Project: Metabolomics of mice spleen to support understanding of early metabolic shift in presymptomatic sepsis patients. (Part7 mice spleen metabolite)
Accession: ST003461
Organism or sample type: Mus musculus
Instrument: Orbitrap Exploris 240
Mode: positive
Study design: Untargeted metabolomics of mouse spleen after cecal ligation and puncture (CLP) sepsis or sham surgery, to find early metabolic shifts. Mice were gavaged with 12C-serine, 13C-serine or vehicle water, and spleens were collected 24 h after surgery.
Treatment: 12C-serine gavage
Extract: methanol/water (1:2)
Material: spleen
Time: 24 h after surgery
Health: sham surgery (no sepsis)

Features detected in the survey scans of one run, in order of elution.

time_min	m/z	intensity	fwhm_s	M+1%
1.26	84.081	2.8e5	3	-
1.28	289.162	1.2e6	3	9
1.28	203.053	9.2e5	5	10
1.28	205.082	5.2e5	3	-
1.28	180.087	4.3e5	6	-
1.28	219.027	4.2e5	4	-
1.28	244.093	2.9e5	3	-
1.28	203.086	2.5e5	11	-
1.28	163.060	1.6e5	5	-
1.29	303.178	4.4e5	3	-
1.29	235.165	4.4e5	3	-
1.29	85.028	3.0e5	5	-
1.29	145.050	2.4e5	3	-
1.29	119.084	1.8e5	4	-
1.30	73.969	3.7e5	14	-
1.30	217.082	3.5e5	3	-
1.30	189.087	3.3e5	4	-
1.30	176.103	3.3e5	2	-
1.30	166.053	2.7e5	3	-
1.31	244.166	4.4e5	3	-
1.31	241.130	3.8e5	3	-
1.31	233.063	2.1e5	5	-
1.31	210.097	1.9e5	5	-
1.31	146.081	1.9e5	5	-
1.32	204.098	7.2e5	3	-
1.32	173.042	6.8e5	3	-
1.32	186.087	5.9e5	3	-
1.32	187.071	5.3e5	3	-
1.32	262.103	4.6e5	6	10
1.32	168.087	3.1e5	3	-
1.32	247.153	2.1e5	3	-
1.32	318.202	1.7e5	3	-
1.33	113.000	1.7e6	2	-
1.33	147.076	1.7e6	3	-
1.33	204.087	1.7e6	3	9
1.33	198.089	1.2e6	3	-
1.33	244.079	7.8e5	3	-
1.33	186.076	7.8e5	3	9
1.33	222.097	5.1e5	3	-
1.33	159.076	4.5e5	5	8
